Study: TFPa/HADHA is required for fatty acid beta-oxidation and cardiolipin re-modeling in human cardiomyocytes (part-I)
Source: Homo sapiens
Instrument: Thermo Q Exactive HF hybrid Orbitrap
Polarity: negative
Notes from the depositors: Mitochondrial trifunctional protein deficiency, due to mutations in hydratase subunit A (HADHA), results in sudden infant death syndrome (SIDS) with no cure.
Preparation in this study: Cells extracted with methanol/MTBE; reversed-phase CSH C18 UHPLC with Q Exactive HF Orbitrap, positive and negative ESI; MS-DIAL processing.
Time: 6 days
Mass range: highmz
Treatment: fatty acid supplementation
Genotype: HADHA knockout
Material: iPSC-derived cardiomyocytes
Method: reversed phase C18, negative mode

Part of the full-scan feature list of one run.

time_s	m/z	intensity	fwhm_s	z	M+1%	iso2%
356	1630.2578	5.5e4	3	-	-	-
356	1606.1698	5.3e4	2	1	100	-
356	1328.8491	4.2e4	4	1	51	-
356	1617.1921	3.9e4	3	-	-	-
356	1399.8662	3.8e4	3	1	66	38
356	1387.8669	3.1e4	4	1	82	72
356	1567.1796	6.3e4	3	-	-	-
356	1620.1578	3.5e4	3	1	119	-
356	1655.2709	2.6e4	3	1	118	85
356	1562.2490	2.7e4	1	1	120	45
356	1616.2423	2.3e4	2	-	-	-
356	1461.1733	1.3e5	3	-	-	-
356	1577.2768	7.5e4	2	1	51	-
356	1570.1297	7.1e4	2	-	-	-
356	1327.8469	6.4e4	4	-	-	-
356	1594.1326	5.9e4	2	1	99	-
356	1618.2013	5.6e4	3	1	84	-
356	1499.1176	5.0e4	6	-	-	-
356	1277.0885	5.0e4	3	-	-	-
356	1629.2530	4.5e4	3	-	-	-
356	1528.1900	4.5e4	2	-	-	-
356	1609.1870	2.7e4	2	1	76	43
356	1612.1477	2.5e4	2	-	-	-
356	1658.2667	2.3e4	1	-	-	-
356	1644.2459	2.0e4	3	1	105	-
356	1433.1073	1.8e4	3	1	72	-
357	1565.2176	8.3e4	1	1	123	-
357	1632.2140	6.2e4	2	1	112	-
357	1636.1967	3.5e4	3	-	-	-
357	1613.1530	2.0e4	2	-	-	-
357	1235.7472	1.7e4	5	1	76	-
357	1647.2361	3.9e4	2	1	97	57
357	1591.1313	1.9e4	1	-	-	-
357	1462.1188	1.1e5	3	1	97	-
357	1571.1371	9.2e4	4	-	-	-
357	1650.1897	7.9e4	3	1	94	54
357	1592.2312	3.9e4	3	1	61	-
357	1551.1357	3.7e4	4	-	-	-
357	1498.9086	3.7e4	3	1	43	-
357	1661.2426	3.6e4	3	1	83	53
357	1637.1877	3.1e4	3	-	-	-
357	1659.2420	2.7e4	2	1	73	-
357	1603.1791	2.2e4	6	-	-	-
357	1340.9504	1.7e4	5	-	-	-
358	1653.1678	2.5e4	3	1	58	-
358	1497.9054	4.2e4	4	-	-	-
358	1550.1364	4.0e4	8	-	-	-
358	1575.1258	2.0e4	7	-	-	-
358	1669.1704	1.8e4	3	-	-	-
359	1266.8507	2.5e4	4	-	-	-
359	1602.1735	2.0e4	4	-	-	-
359	1586.1891	7.7e4	3	1	44	-
359	1677.2097	6.6e4	3	1	58	-
359	1597.1527	6.3e4	4	-	-	-
359	1354.1243	5.4e4	2	1	77	42
359	1492.1578	4.9e4	3	-	-	-
359	1667.1837	3.3e4	6	1	77	-
359	1622.1686	3.2e4	4	-	-	-
359	1591.2360	2.8e4	3	-	-	-
359	1578.1620	2.6e4	9	-	-	-
359	1604.1833	2.4e4	7	-	-	-
359	1339.9476	1.8e4	4	-	-	-
359	1378.1245	1.7e4	2	1	104	90
359	1612.2003	5.1e4	8	-	-	-
359	1518.1689	2.2e4	4	1	26	-
359	1699.2651	2.8e4	3	1	97	59
359	1600.1338	2.1e4	4	1	66	-
359	1617.2513	8.6e4	3	1	107	49
359	1265.8464	3.4e4	4	-	-	-
359	1676.2074	6.2e4	3	-	-	-
359	1561.2083	5.1e4	3	1	99	-
359	1690.2239	4.5e4	4	1	101	81
359	1679.1948	1.8e4	4	-	-	-
360	1611.2043	1.0e5	7	-	-	-
360	1566.1824	6.7e4	1	-	-	-
360	1598.1435	5.0e4	4	1	63	-
360	1526.1509	4.7e4	5	1	89	-
360	1680.3405	2.6e4	2	1	105	61
360	1589.2365	2.5e4	2	-	-	-
360	1713.2752	2.0e4	3	1	101	69
360	1613.1544	3.4e4	2	-	-	-
360	1725.2772	2.9e4	3	1	99	64
360	1687.2492	1.8e4	4	-	-	-
360	1643.2668	1.2e5	4	1	97	54
360	1642.2457	2.7e4	3	-	-	-
360	1570.1126	2.4e4	2	-	-	-
361	1518.0798	3.7e4	3	1	103	-
361	1396.1345	3.2e4	2	1	84	47
361	1629.2092	2.4e4	4	1	77	-
361	1577.1531	2.4e4	8	-	-	-
361	1664.1891	7.8e4	8	1	100	68
361	1552.1666	4.6e4	6	-	-	-
361	1739.2933	2.3e4	3	1	105	-
361	1554.2053	9.5e4	4	1	56	-
361	1587.1142	9.1e4	4	-	-	-
361	1521.1088	8.5e4	4	-	-	-
361	1499.1178	6.0e4	2	-	-	-
361	1508.1170	3.1e4	5	1	88	-
361	1646.2724	2.4e4	3	-	-	-
361	1528.1604	2.3e4	4	-	-	-
361	1422.1526	1.7e4	3	-	-	-
362	1590.1498	1.2e5	6	1	103	63
362	1534.1213	4.7e4	4	1	97	-
362	1346.1154	2.3e4	3	-	-	-
362	1319.0982	1.4e5	3	1	77	38
362	1553.1958	1.1e5	4	-	-	-
362	1702.2215	9.3e4	5	-	-	-
362	1586.1054	8.3e4	4	-	-	-
362	1716.2418	7.4e4	5	1	100	69
362	1704.2256	5.4e4	5	-	-	-
362	1415.0939	3.6e4	5	1	89	-
362	1381.9580	2.5e4	4	1	89	48
362	1345.1132	2.4e4	3	-	-	-
362	1714.1465	2.4e4	5	-	-	-
362	1556.4020	1.8e4	4	1	107	54
362	1579.9821	1.7e4	10	-	-	-
362	1613.2147	2.4e4	4	1	42	12
363	1503.1622	5.0e4	5	1	43	-
363	1487.1260	2.8e4	3	-	-	-
363	1688.2134	2.6e4	6	-	-	-
363	1715.1477	2.5e4	4	-	-	-
363	1417.1011	2.1e4	5	-	-	-
364	1484.1073	4.8e4	5	1	101	-
364	1705.2216	2.8e4	6	-	-	-
364	1719.2302	2.6e4	6	-	-	-
364	1616.1171	2.7e4	3	-	-	-
364	1689.2159	2.5e4	6	-	-	-
364	1703.2237	9.8e4	5	-	-	-
364	1624.1425	8.7e4	5	1	105	63
364	1641.1603	7.3e4	5	-	-	-
364	1706.1460	2.2e4	5	1	103	58
364	1619.1489	1.8e4	5	-	-	-
364	1646.2356	7.9e4	3	1	101	56
364	1502.1552	4.1e4	5	-	-	-
364	1614.1198	3.2e4	5	1	104	-
364	1568.1808	2.1e4	1	-	-	-
364	1721.1785	2.0e4	5	1	58	59
364	1642.1436	3.4e4	3	1	45	-
365	1574.1380	4.2e4	3	-	-	-
365	1576.1535	3.0e4	3	-	-	-
365	1571.1294	1.7e4	3	-	-	-
366	1277.8453	2.8e4	4	1	63	33
366	1728.2410	2.1e4	3	1	91	64
366	1720.1836	1.8e4	3	-	-	-
366	1656.1299	1.8e4	3	1	76	44
366	1588.1484	1.1e5	3	1	98	-
366	1575.1388	3.9e4	3	-	-	-
366	1446.0922	7.2e4	3	1	70	54
366	1529.2049	6.0e4	3	1	66	34
366	1614.1724	5.7e4	3	-	-	-
366	1470.0889	5.6e4	3	1	68	-
366	1536.0971	5.2e4	5	1	104	-
366	1480.1204	3.3e4	5	1	87	-
366	1210.8054	3.0e4	3	1	44	-
366	1469.0749	2.8e4	2	-	-	-
366	1592.1011	2.5e4	2	1	75	-
366	1542.0760	2.1e4	1	1	92	-
366	1365.0778	2.1e4	2	1	106	71
366	1570.1236	2.0e4	4	-	-	-
366	1421.0772	1.8e4	2	1	59	34
366	1601.1582	2.2e4	4	1	81	50
367	1517.1781	7.1e4	3	1	44	13
367	1615.1745	5.1e4	3	1	64	-
367	1435.0944	1.9e4	5	-	-	-
367	1239.7815	6.5e4	6	-	-	-
367	1600.1572	2.9e4	4	-	-	-
367	1599.1838	2.0e4	3	-	-	-
367	1212.7505	5.9e4	3	-	-	-
367	1617.1496	2.4e4	3	1	56	-
367	1211.7473	9.3e4	3	-	-	-
367	1240.7852	4.8e4	5	1	46	14
367	1623.1816	2.6e4	4	-	-	-
367	1570.0712	2.5e4	2	-	-	-
367	1568.0907	2.1e4	2	-	-	-
367	1434.0906	2.1e4	5	-	-	-
368	1576.0815	2.1e4	3	1	98	-
368	1578.0693	3.4e4	3	1	83	-
368	1622.1752	2.7e4	3	-	-	-
368	1505.1055	2.2e4	3	-	-	-
368	1648.1938	2.7e4	3	1	95	-
368	1640.1880	2.5e4	3	1	96	70
368	1562.0969	2.4e4	2	-	-	-
368	1571.0710	2.3e4	3	-	-	-
368	1569.0952	2.1e4	2	-	-	-
369	1542.1793	1.2e5	8	1	65	34
369	1550.1951	6.8e4	3	1	101	46
369	1610.1023	2.8e4	3	1	82	67
369	1590.1847	2.0e4	2	1	132	-
369	1342.1051	2.0e4	3	1	81	-
369	1602.1058	6.7e4	3	1	88	84
369	1555.2174	5.6e4	3	1	78	50
369	1594.0983	4.6e4	6	-	-	-
369	1334.0986	4.4e4	4	1	94	-
369	1563.2225	3.9e4	3	1	85	49
369	1583.0886	3.4e4	2	1	68	28
369	1581.0875	2.8e4	3	1	48	-
369	1678.0878	2.0e4	3	1	106	48
369	1616.1735	1.9e4	2	-	-	-
369	1671.0874	1.9e4	2	-	-	-
369	1460.1077	8.7e4	3	-	-	-
369	1596.0886	8.0e4	5	1	89	-
369	1588.0834	6.1e4	5	1	85	-
369	1505.2013	3.9e4	4	-	-	-
369	1280.0880	3.9e4	4	1	110	49
369	1400.0999	3.7e4	5	1	60	-
369	1576.2057	2.5e4	3	1	84	-
369	1482.0939	2.2e4	1	1	82	-
370	1322.1152	6.8e4	3	-	-	-
370	1462.1137	3.5e4	3	-	-	-
370	1580.0933	2.6e4	4	-	-	-
370	1499.3495	2.5e4	3	-	-	-
370	1598.0808	3.4e4	6	1	39	-
370	1399.0932	3.1e4	6	-	-	-
370	1498.9008	2.7e4	4	-	-	-
370	1590.0891	2.7e4	5	1	45	-
370	1461.1088	7.8e4	3	-	-	-
370	1527.1966	5.1e4	2	-	-	-
370	1479.9861	2.7e4	20	-	-	-
370	1490.3390	2.2e4	4	1	104	-
370	1349.1147	2.3e4	3	1	42	-
370	1490.8974	2.1e4	3	-	-	-
371	1392.0944	5.4e4	6	-	-	-
371	1463.1287	3.0e4	5	-	-	-
371	1339.8632	8.1e4	5	-	-	-
371	1535.2020	6.5e4	4	-	-	-
371	1348.1137	3.4e4	3	-	-	-
371	1302.1084	1.8e4	2	1	54	-
372	1294.1047	2.1e4	2	1	112	-
372	1502.1902	9.4e4	3	1	62	-
372	1393.0994	2.9e4	5	-	-	-
372	1566.1487	8.4e4	2	1	103	55
372	1536.1248	5.6e4	4	1	85	-
372	1391.0921	4.8e4	5	-	-	-
372	1595.1053	4.3e4	6	-	-	-
372	1585.2020	3.3e4	5	1	48	-
372	1957.3093	1.7e4	5	-	-	-
373	1935.3295	3.1e4	3	1	106	64
373	1670.0937	2.0e4	4	-	-	-
373	1449.8458	4.6e4	4	1	89	-
373	1606.0836	3.4e4	3	1	60	-
373	1604.0812	3.1e4	2	-	-	-
373	1262.8107	2.6e4	4	2	156	-
373	1622.1037	2.5e4	2	1	93	52
373	1249.8011	2.4e4	4	2	168	-
373	1340.8655	2.3e4	4	-	-	-
373	1620.1187	2.0e4	3	1	69	-
373	1463.8617	1.4e5	4	1	71	37
373	1417.8559	1.2e5	3	1	80	34
373	1554.1263	1.0e5	3	1	79	-
373	1543.2308	8.5e4	1	1	83	54
373	1477.8765	8.5e4	4	1	74	40
373	1403.8392	8.4e4	4	1	75	32
373	1451.8600	6.8e4	4	-	-	-
373	1562.1238	4.2e4	3	1	89	-
373	1552.2239	3.9e4	3	-	-	-
373	1592.1956	3.4e4	7	1	90	-
373	1454.8367	3.3e4	3	1	96	-
373	1601.1645	3.1e4	3	-	-	-
373	1552.1304	3.0e4	3	-	-	-
373	1958.3135	2.0e4	4	1	67	-
374	1543.2136	5.5e4	3	1	129	84
374	1423.8261	3.3e4	3	-	-	-
374	1628.1136	2.6e4	3	1	104	-
374	1495.8341	1.8e4	3	-	-	-
374	1437.8458	9.3e4	3	1	75	-
374	1377.8252	6.2e4	3	1	73	38
374	1453.8432	3.1e4	4	-	-	-
374	1331.8160	2.4e4	3	-	-	-
374	1575.2506	5.6e4	3	1	108	-
374	1452.8643	4.2e4	3	-	-	-
374	1579.2445	4.0e4	3	1	24	-
374	1564.1290	3.2e4	4	1	68	-
374	1394.8156	2.3e4	2	-	-	-
374	1367.7937	2.2e4	2	1	66	-
374	1456.8303	1.9e4	3	1	53	38
375	1391.8399	8.3e4	3	1	75	-
375	1439.8514	3.2e4	3	-	-	-
375	1424.8330	2.6e4	3	1	62	-
375	1427.8162	2.3e4	3	1	84	82
375	1659.2436	1.8e4	3	1	84	60
375	1569.2339	2.6e4	3	1	95	47
375	1332.8196	2.4e4	2	1	50	-
375	1578.2446	6.5e4	3	-	-	-
375	1553.2270	3.9e4	3	1	40	-
375	1583.2494	3.7e4	3	1	99	-
375	1293.7529	2.6e4	4	1	81	37
375	1601.2677	2.4e4	3	1	121	-
375	1361.8689	3.5e4	5	-	-	-
376	1585.2631	2.8e4	3	-	-	-
376	1362.8721	2.6e4	5	-	-	-
377	1237.7635	5.6e4	6	1	73	-
377	1611.2789	2.8e4	5	1	35	-
377	1511.1612	1.8e4	4	-	-	-
378	1610.2728	5.2e4	5	-	-	-
378	1619.2235	2.0e4	7	-	-	-
378	1596.1313	8.1e4	3	1	109	80
378	1609.2679	6.0e4	5	-	-	-
378	1537.1645	4.0e4	4	-	-	-
378	1586.2554	3.6e4	5	1	106	48
378	1642.1194	3.3e4	5	1	115	-
378	1632.0888	3.0e4	6	-	-	-
378	1567.1779	2.7e4	3	-	-	-
378	1667.1280	2.4e4	4	-	-	-
378	1590.1031	2.4e4	5	1	96	-
378	1396.1481	1.8e4	4	1	83	40
378	1557.1374	1.4e5	5	-	-	-
378	1572.1338	1.3e5	5	1	94	-
378	1664.1353	5.1e4	4	1	109	87
378	1615.0956	3.1e4	5	1	87	-
378	1602.2422	1.9e4	3	1	126	67
378	1620.1251	3.0e4	4	-	-	-
378	1370.1343	1.8e4	2	1	81	48
379	1570.1158	3.6e4	5	1	84	-
379	1678.1088	1.9e4	4	1	86	84
379	1639.1043	7.5e4	4	1	94	62
379	1663.1446	5.1e4	4	-	-	-
379	1656.1276	3.9e4	4	1	101	69
379	1510.1512	3.6e4	6	-	-	-
379	1644.1300	3.0e4	4	1	49	-
379	1568.1081	2.0e4	2	-	-	-
379	1427.1257	2.0e4	3	-	-	-
379	1648.1263	1.9e4	4	-	-	-
379	1498.1262	4.5e4	4	1	104	-
379	1738.1267	1.9e4	4	1	82	-
379	1539.1541	1.7e4	6	-	-	-
379	1425.1148	3.2e4	4	-	-	-
379	1621.1370	2.9e4	4	-	-	-
379	1542.1971	1.8e4	2	-	-	-
380	1606.1811	1.7e4	4	-	-	-
380	1530.1162	8.9e4	5	1	58	-
380	1638.1066	6.9e4	4	-	-	-
380	1584.1583	6.1e4	5	-	-	-
380	1636.1225	5.8e4	4	1	104	-
380	1662.1418	5.8e4	4	-	-	-
380	1612.0769	4.7e4	4	1	113	98
380	1630.1054	3.8e4	5	1	112	-
380	1426.1185	3.2e4	4	-	-	-
380	1617.1140	3.0e4	5	1	88	-
380	1538.1540	2.9e4	5	-	-	-
380	1622.1150	2.5e4	3	1	93	45
380	1287.8612	2.1e4	4	1	80	-
380	1594.1179	2.1e4	4	1	101	-
380	1649.1296	2.1e4	3	-	-	-
380	1399.0951	2.0e4	4	1	97	63
380	1633.0864	2.0e4	5	-	-	-
380	1512.1407	1.8e4	6	-	-	-
381	1518.1901	2.7e4	4	-	-	-
381	1912.3549	9.1e4	3	1	119	84
381	1608.1916	5.4e4	3	1	93	-
381	1568.1360	2.7e4	5	1	105	-
382	1740.2818	1.7e4	3	1	90	65
382	1886.3393	1.1e5	2	1	110	71
382	1343.1357	9.7e4	2	1	90	47
382	1291.8629	8.0e4	4	1	72	-
382	1319.1267	5.2e4	3	-	-	-
382	1618.2200	4.9e4	3	1	118	68
382	1585.1590	4.5e4	4	1	60	-
382	1519.1925	2.5e4	4	-	-	-
382	1521.1304	1.9e4	2	-	-	-
382	1968.3352	1.8e4	3	1	138	-
382	1317.1202	1.2e5	3	-	-	-
382	1592.2067	5.1e4	3	1	103	65
382	1320.1267	2.1e4	3	1	48	-
382	1318.1233	9.8e4	3	-	-	-
382	1860.3250	2.4e4	3	1	105	-
382	1940.4104	1.7e4	3	1	108	64
383	1274.7988	1.0e5	4	1	77	32
383	1260.7827	8.0e4	4	1	70	-
383	1214.7772	5.9e4	4	-	-	-
383	1342.7878	1.8e4	3	-	-	-
383	1282.7631	1.8e4	3	1	72	35
383	1250.7511	2.7e4	3	1	88	76
384	1478.0933	3.9e4	3	1	94	-
384	1296.7826	2.3e4	3	-	-	-
384	1262.7867	2.3e4	4	1	55	-
384	1545.2113	2.6e4	3	1	36	-
384	1905.3549	1.8e4	4	1	67	26
384	1904.3518	1.7e4	5	-	-	-
384	1450.1611	6.0e4	2	1	95	46
384	1267.1049	1.1e5	3	1	84	39
384	1837.3282	8.2e4	3	-	-	-
384	1248.7824	5.5e4	4	1	67	-
384	1504.1072	4.5e4	6	-	-	-
384	1542.1929	4.2e4	2	1	113	88
384	1234.7668	3.4e4	4	1	74	-
385	1474.1239	5.1e4	3	1	91	-
385	1810.3098	4.6e4	3	1	97	64
385	1505.1123	3.9e4	6	-	-	-
385	1836.3250	7.3e4	3	-	-	-
385	1476.1817	5.8e4	3	-	-	-
385	1838.3315	4.8e4	3	1	42	-
385	1397.8908	3.6e4	4	1	75	-
385	1497.1059	3.5e4	4	-	-	-
385	1502.1564	3.4e4	1	-	-	-
385	1569.2137	2.6e4	3	-	-	-
385	1864.3469	2.0e4	3	1	40	-
385	1568.2104	2.5e4	3	-	-	-
386	1500.1389	9.5e4	6	1	89	-
386	1337.8677	7.7e4	4	1	67	33
386	1457.1105	6.7e4	6	-	-	-
